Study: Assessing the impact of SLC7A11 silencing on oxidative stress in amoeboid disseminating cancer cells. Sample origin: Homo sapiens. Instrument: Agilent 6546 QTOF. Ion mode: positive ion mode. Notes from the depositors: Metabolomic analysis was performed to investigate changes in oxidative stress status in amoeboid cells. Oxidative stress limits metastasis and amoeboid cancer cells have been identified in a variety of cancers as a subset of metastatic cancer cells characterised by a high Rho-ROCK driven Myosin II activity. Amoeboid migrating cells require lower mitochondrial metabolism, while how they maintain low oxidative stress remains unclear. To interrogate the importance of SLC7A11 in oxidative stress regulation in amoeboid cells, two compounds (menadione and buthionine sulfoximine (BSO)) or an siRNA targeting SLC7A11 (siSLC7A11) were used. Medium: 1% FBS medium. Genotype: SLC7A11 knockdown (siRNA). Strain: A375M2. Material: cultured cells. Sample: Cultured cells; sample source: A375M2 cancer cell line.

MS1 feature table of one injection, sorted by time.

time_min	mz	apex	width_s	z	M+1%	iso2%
1.12	766.774	6.3e3	8	-	-	-
1.12	926.767	5.3e3	27	-	-	-
1.12	728.833	4.5e3	11	-	-	-
1.14	808.754	5.1e3	9	-	-	-
1.14	394.841	4.5e3	10	-	-	-
1.15	136.061	6.9e3	51	-	-	-
1.15	978.693	6.1e3	80	1	27	-
1.15	984.708	5.7e3	52	-	-	-
1.19	786.767	1.2e4	68	-	-	-
1.19	770.801	7.3e3	56	-	-	-
1.20	228.923	5.1e3	34	-	-	-
1.20	1132.682	4.6e3	26	-	-	-
1.22	978.702	5.3e3	18	-	-	-
1.24	1160.669	5.0e3	52	-	-	-
1.24	508.000	4.6e3	41	-	-	-
1.25	750.803	4.6e3	4	-	-	-
1.27	1154.657	4.9e3	71	-	-	-
1.29	923.007	8.0e3	61	-	-	-
1.29	394.872	6.9e3	29	-	-	-
1.29	200.899	6.4e3	112	-	-	-
1.30	594.838	8.3e3	78	-	-	-
1.30	808.748	6.5e3	100	-	-	-
1.30	1100.750	5.2e3	15	-	-	-
1.30	596.817	4.8e3	10	-	-	-
1.32	984.715	4.8e3	24	-	-	-
1.35	202.923	1.6e4	113	-	-	-
1.35	610.805	1.4e4	102	-	-	-
1.37	214.926	1.9e4	20	-	-	-
1.37	802.742	6.7e3	8	-	-	-
1.39	414.853	4.8e3	16	-	-	-
1.44	409.852	4.7e3	16	-	-	-
1.45	748.827	5.5e3	19	-	-	-
1.47	196.916	1.7e4	67	-	-	-
1.47	181.930	5.6e3	115	-	-	-
1.49	418.877	9.9e3	103	-	-	-
1.52	440.859	6.0e3	88	-	-	-
1.57	394.850	9.1e3	105	-	-	-
1.60	201.101	7.2e3	52	1	24	-
1.60	413.849	5.1e3	43	-	-	-
1.65	1000.674	5.3e3	52	-	-	-
1.70	220.944	4.5e3	26	-	-	-
1.72	632.786	8.2e3	81	-	-	-
1.74	198.917	6.5e3	97	-	-	-
1.75	550.878	4.9e3	20	-	-	-
1.77	940.756	4.6e3	17	-	-	-
1.79	824.721	5.8e3	20	-	-	-
1.80	802.731	8.8e3	95	-	-	-
1.82	414.847	6.3e3	4	-	-	-
1.85	200.928	1.3e4	108	-	-	-
1.87	764.784	8.0e3	44	-	-	-
1.87	616.827	5.2e3	27	-	-	-
1.92	626.770	1.0e4	81	1	16	-
1.92	185.892	5.8e3	7	-	-	-
1.92	236.909	5.7e3	9	-	-	-
1.92	830.729	4.9e3	70	-	-	-
1.94	808.738	4.5e3	8	-	-	-
1.95	414.839	1.2e4	140	-	-	-
1.97	406.852	8.1e3	69	-	-	-
1.99	434.843	1.8e4	90	-	-	-
2.05	648.751	6.7e3	35	-	-	-
2.07	396.828	4.8e3	33	-	-	-
2.09	410.816	1.2e4	78	-	-	-
2.09	206.928	6.6e3	19	-	-	-
2.09	420.855	6.1e3	89	-	-	-
2.10	846.693	5.7e3	46	-	-	-
2.10	654.767	5.0e3	79	-	-	-
2.14	196.916	1.6e4	38	-	-	-
2.14	802.742	5.9e3	15	-	-	-
2.15	246.933	1.6e4	122	-	-	-
2.15	824.712	5.3e3	80	-	-	-
2.15	314.878	5.2e3	52	-	-	-
2.15	252.872	5.1e3	48	-	-	-
2.17	218.910	7.3e3	100	-	-	-
2.17	550.870	5.3e3	11	-	-	-
2.22	394.872	5.0e3	40	-	-	-
2.24	214.926	2.2e4	27	-	-	-
2.25	218.939	2.2e4	102	-	-	-
2.27	230.889	1.2e4	60	-	-	-
2.27	456.825	1.1e4	65	-	-	-
2.27	302.891	9.7e3	71	-	-	-
2.30	212.879	8.2e3	64	-	-	-
2.30	396.891	7.7e3	4	-	-	-
2.30	642.737	6.0e3	65	-	-	-
2.30	320.851	5.6e3	30	-	-	-
2.32	670.734	4.7e3	66	-	-	-
2.34	298.869	1.8e4	64	-	-	-
2.37	224.885	7.2e3	48	-	-	-
2.37	174.877	5.2e3	52	-	-	-
2.37	654.771	4.6e3	14	-	-	-
2.39	126.936	1.2e4	61	-	-	-
2.39	450.809	1.2e4	68	-	-	-
2.39	216.896	5.1e3	43	-	-	-
2.40	178.896	5.5e3	14	-	-	-
2.40	326.867	4.6e3	48	-	-	-
2.42	252.864	8.7e3	53	-	-	-
2.45	118.927	9.7e3	118	-	-	-
2.45	648.753	6.8e3	42	-	-	-
2.47	264.898	4.8e3	40	-	-	-
2.49	271.916	5.5e3	47	-	-	-
2.52	117.930	1.5e4	67	-	-	-
2.52	304.885	6.4e3	58	-	-	-
2.54	214.926	2.2e4	23	-	-	-
2.54	444.799	6.7e3	49	-	-	-
2.54	764.775	5.3e3	13	-	-	-
2.55	218.888	1.1e4	82	-	-	-
2.55	242.916	9.6e3	76	-	-	-
2.55	396.896	7.9e3	19	-	-	-
2.55	224.905	4.9e3	63	-	-	-
2.55	215.920	4.5e3	89	-	-	-
2.59	233.890	8.2e3	56	-	-	-
2.59	321.872	5.2e3	57	-	-	-
2.60	278.905	8.7e3	87	-	-	-
2.60	959.960	5.8e3	22	-	-	-
2.60	664.718	4.5e3	41	-	-	-
2.64	258.881	8.8e3	56	-	-	-
2.64	420.856	4.6e3	24	-	-	-
2.67	414.846	5.9e3	7	-	-	-
2.69	394.839	5.3e3	20	-	-	-
2.69	225.901	5.3e3	11	-	-	-
2.70	109.942	1.4e4	64	-	-	-
2.70	118.947	1.3e4	7	-	-	-
2.70	376.899	9.3e3	10	-	-	-
2.70	197.923	7.0e3	7	-	-	-
2.70	413.848	5.7e3	12	-	-	-
2.70	236.887	4.8e3	5	-	-	-
2.70	610.780	4.5e3	7	-	-	-
2.72	282.892	1.7e4	6	-	-	-
2.72	217.913	8.0e3	6	-	-	-
2.72	208.908	7.1e3	5	2	29	-
2.72	316.879	5.5e3	10	-	-	-
2.72	480.823	4.5e3	7	-	-	-
2.74	396.885	1.2e4	14	1	27	-
2.74	120.953	1.2e4	15	-	-	-
2.74	572.836	7.0e3	12	1	45	71
2.74	310.883	5.2e3	15	-	-	-
2.74	150.919	4.5e3	12	-	-	-
2.74	102.961	4.5e3	12	-	-	-
2.75	286.913	1.1e4	12	-	-	-
2.75	180.938	1.1e4	13	-	-	-
2.75	297.906	8.6e3	11	-	-	-
2.75	115.956	8.2e3	11	-	-	-
2.75	124.961	6.4e3	11	-	-	-
2.75	466.843	6.1e3	12	-	-	-
2.75	408.855	5.6e3	9	-	-	-
2.77	266.926	1.7e4	13	1	19	-
2.77	181.930	1.6e4	13	1	20	-
2.77	220.921	1.0e4	14	-	-	-
2.77	308.890	1.0e4	10	-	-	-
2.77	594.806	7.6e3	11	1	47	53
2.77	104.940	7.5e3	13	-	-	-
2.77	122.466	5.2e3	9	-	-	-
2.77	150.941	4.7e3	8	-	-	-
2.79	189.934	1.3e4	11	2	38	-
2.79	244.944	8.9e3	13	-	-	-
2.79	201.419	6.9e3	9	-	-	-
2.79	419.842	4.5e3	10	2	43	-
2.80	101.953	1.5e4	10	-	-	-
2.80	216.950	8.9e3	12	-	-	-
2.80	221.955	8.8e3	13	-	-	-
2.80	146.172	8.2e3	17	-	-	-
2.80	418.853	8.1e3	10	1	35	43
2.80	378.862	7.0e3	15	-	-	-
2.80	206.893	5.2e3	10	-	-	-
2.80	102.453	4.8e3	9	-	-	-
2.80	258.917	4.7e3	13	-	-	-
2.82	182.927	1.8e4	13	-	-	-
2.82	210.923	1.1e4	11	-	-	-
2.82	288.897	8.9e3	12	-	-	-
2.82	131.471	8.4e3	11	-	-	-
2.82	464.846	8.2e3	11	-	-	-
2.82	309.890	8.0e3	10	2	50	-
2.82	119.964	5.8e3	10	-	-	-
2.82	309.391	5.8e3	10	-	-	-
2.82	190.898	4.9e3	9	-	-	-
2.82	300.875	4.7e3	13	-	-	-
2.82	298.407	4.6e3	9	-	-	-
2.84	209.924	1.9e4	12	-	-	-
2.84	111.459	1.3e4	11	-	-	-
2.84	130.949	1.2e4	12	-	-	-
2.84	210.425	1.0e4	10	-	-	-
2.84	103.943	7.2e3	11	-	-	-
2.84	298.901	6.6e3	10	-	-	-
2.84	190.933	5.9e3	11	-	-	-
2.84	142.922	5.9e3	10	-	-	-
2.84	298.906	5.0e3	6	2	48	-
2.84	289.897	4.5e3	10	-	-	-
2.85	111.957	1.6e4	11	-	-	-
2.85	307.940	1.5e4	11	-	-	-
2.85	220.909	1.3e4	11	-	-	-
2.85	144.946	1.2e4	10	-	-	-
2.85	243.911	9.4e3	7	2	42	-
2.85	162.919	8.0e3	12	-	-	-
2.85	102.950	6.2e3	12	-	-	-
2.85	145.944	6.0e3	9	-	-	-
2.85	145.446	5.5e3	11	-	-	-
2.85	201.918	5.4e3	10	-	-	-
2.85	299.885	4.7e3	12	2	57	-
2.85	238.919	4.6e3	12	-	-	-
2.85	221.909	4.6e3	11	-	-	-
2.87	200.919	1.2e4	11	-	-	-
